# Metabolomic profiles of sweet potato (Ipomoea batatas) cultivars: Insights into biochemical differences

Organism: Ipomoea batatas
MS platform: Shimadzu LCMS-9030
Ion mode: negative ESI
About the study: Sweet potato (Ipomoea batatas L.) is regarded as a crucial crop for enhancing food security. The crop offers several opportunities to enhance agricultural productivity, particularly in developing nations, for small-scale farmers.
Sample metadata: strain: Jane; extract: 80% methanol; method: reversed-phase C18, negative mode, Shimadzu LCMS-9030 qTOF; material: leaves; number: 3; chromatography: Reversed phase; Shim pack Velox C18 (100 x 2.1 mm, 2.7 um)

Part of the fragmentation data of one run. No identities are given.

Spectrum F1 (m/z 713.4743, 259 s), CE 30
713.4759 [100]
677.4951 [8]
551.3340 [3]
507.2909 [3]

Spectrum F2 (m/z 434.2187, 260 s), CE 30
164.0728 [100]
206.0814 [64]
147.0439 [46]
209.1185 [12]
227.1265 [9]
225.1453 [8]
103.0566 [7]
164.1408 [5]
163.9594 [3]

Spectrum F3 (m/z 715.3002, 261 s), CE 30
560.2084 [100]
683.2756 [95]
546.1909 [88]
592.2322 [68]
607.2607 [67]
639.2850 [66]
651.2437 [62]
715.2986 [54]
516.2107 [42]
547.2385 [39]
285.1226 [32]
193.0506 [32]
456.1967 [29]
344.8026 [9]

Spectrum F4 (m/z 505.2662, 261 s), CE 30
223.1320 [100]

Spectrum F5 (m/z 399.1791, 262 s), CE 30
199.1341 [100]
199.5734 [3]

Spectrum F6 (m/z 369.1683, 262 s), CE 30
201.1498 [100]
155.1443 [8]

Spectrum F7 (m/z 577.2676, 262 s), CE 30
161.0239 [100]
577.2689 [61]
149.0456 [10]
179.0343 [9]
133.0308 [7]
531.2857 [7]
131.0337 [7]

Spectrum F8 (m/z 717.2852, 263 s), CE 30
673.2879 [100]
161.0238 [39]
179.0325 [13]
685.2856 [13]
655.2880 [12]

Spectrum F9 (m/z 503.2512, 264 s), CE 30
165.1259 [100]

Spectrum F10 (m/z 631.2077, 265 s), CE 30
389.2188 [100]
631.2087 [59]
173.0464 [40]
469.1756 [22]
295.1231 [17]
613.1993 [16]
179.0338 [14]
215.1656 [14]
161.0244 [8]

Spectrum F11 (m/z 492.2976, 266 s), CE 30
180.0664 [100]
492.2968 [88]
386.2514 [14]
302.2139 [14]
330.2088 [11]
210.1512 [11]
119.0480 [9]

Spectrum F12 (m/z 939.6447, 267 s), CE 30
939.6452 [100]

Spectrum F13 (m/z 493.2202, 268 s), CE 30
161.0246 [100]
180.0668 [79]
331.2085 [46]
191.0536 [31]
181.0703 [31]

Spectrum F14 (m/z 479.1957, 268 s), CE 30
479.1952 [100]
177.0407 [32]
256.9981 [20]
167.6559 [7]

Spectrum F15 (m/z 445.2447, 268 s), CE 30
383.8619 [100]

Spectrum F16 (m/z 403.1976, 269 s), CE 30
283.1331 [100]

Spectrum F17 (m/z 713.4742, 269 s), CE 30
713.4756 [100]
390.7537 [4]

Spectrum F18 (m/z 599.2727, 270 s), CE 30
599.2753 [100]

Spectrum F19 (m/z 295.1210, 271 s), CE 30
215.1659 [100]

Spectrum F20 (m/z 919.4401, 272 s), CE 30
919.4424 [100]

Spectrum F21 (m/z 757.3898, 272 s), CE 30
757.3884 [100]
593.3198 [13]

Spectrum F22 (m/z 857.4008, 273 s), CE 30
857.4083 [100]

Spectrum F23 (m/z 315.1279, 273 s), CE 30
315.1276 [100]

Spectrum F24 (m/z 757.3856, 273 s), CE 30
757.3865 [100]
593.3221 [15]
431.2643 [9]
739.3742 [9]

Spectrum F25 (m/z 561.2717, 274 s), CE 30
161.0241 [100]
561.2739 [72]
179.0348 [13]
353.0851 [9]
135.0486 [4]

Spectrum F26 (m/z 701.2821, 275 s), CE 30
657.2928 [100]
161.0238 [36]

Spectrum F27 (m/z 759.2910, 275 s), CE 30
592.2355 [100]
560.2028 [52]
683.2775 [45]

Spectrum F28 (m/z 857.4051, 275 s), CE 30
857.4050 [100]

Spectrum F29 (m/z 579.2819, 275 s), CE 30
161.0248 [100]
579.2857 [64]
179.0345 [32]

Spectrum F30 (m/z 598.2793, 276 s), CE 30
306.0746 [100]
254.0772 [59]
272.0911 [51]

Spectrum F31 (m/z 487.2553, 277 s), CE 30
415.8130 [100]

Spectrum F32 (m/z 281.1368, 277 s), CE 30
183.1390 [100]
213.1485 [34]
195.1380 [33]
265.4304 [18]

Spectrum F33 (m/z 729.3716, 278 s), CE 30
729.3728 [100]
243.1231 [19]
183.1009 [10]
540.3862 [7]

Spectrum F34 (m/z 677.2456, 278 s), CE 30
500.2042 [100]
176.0369 [48]
515.1215 [28]
353.0888 [26]
323.8138 [7]

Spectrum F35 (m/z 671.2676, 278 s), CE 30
603.2821 [100]
509.3522 [31]
161.0233 [29]

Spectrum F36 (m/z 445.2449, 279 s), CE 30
320.9766 [100]

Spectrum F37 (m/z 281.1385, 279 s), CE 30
183.1387 [100]
213.1491 [56]
195.1411 [37]

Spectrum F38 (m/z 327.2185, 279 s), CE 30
211.1351 [100]

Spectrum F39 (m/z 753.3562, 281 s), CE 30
309.2090 [100]
415.1394 [44]
397.1376 [42]
415.1494 [28]

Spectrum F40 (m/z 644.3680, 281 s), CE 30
644.3675 [100]
584.3404 [49]

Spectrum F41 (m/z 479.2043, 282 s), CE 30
267.1962 [100]
293.1750 [35]
161.0226 [18]
294.0900 [7]

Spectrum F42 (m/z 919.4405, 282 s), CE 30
919.4426 [100]
554.1423 [3]

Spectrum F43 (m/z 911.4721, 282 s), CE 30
373.2599 [100]
875.5012 [77]
517.2355 [47]

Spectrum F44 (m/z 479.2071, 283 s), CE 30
267.1974 [100]
293.1782 [37]
311.1862 [19]
249.1854 [12]
346.6563 [4]

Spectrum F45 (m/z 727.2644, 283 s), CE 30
607.2575 [100]
651.2475 [96]
285.1222 [57]
547.2355 [29]
591.2256 [21]

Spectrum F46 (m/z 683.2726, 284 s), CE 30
651.2458 [100]
607.2570 [92]
285.1232 [42]
358.1618 [31]
547.2329 [19]
400.1652 [16]

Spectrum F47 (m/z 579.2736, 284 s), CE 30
161.0244 [100]
579.2781 [47]
179.0359 [30]
551.7689 [7]

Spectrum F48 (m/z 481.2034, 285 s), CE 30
401.2442 [100]
203.0807 [44]
481.2055 [32]
272.1859 [23]
393.8067 [6]

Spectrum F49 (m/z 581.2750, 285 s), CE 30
581.2902 [100]

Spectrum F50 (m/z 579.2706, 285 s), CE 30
161.0249 [100]
179.0347 [28]

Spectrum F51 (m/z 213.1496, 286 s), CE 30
178.6969 [100]

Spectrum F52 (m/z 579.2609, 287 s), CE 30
161.0239 [100]
123.4540 [16]

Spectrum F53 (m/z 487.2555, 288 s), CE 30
487.3422 [100]

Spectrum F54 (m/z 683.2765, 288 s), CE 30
607.2583 [100]
651.2444 [54]
365.1175 [31]

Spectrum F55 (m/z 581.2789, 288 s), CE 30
206.0811 [100]
374.1978 [72]
164.0706 [47]

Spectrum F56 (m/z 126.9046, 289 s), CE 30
126.9053 [100]

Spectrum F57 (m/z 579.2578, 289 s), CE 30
229.1353 [100]

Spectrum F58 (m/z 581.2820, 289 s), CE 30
581.2899 [100]
206.0824 [91]
164.0716 [52]
374.1999 [36]
563.2735 [26]
356.1897 [20]

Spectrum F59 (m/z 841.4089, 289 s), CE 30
841.4079 [100]

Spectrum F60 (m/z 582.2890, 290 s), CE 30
582.2904 [100]
164.0716 [35]
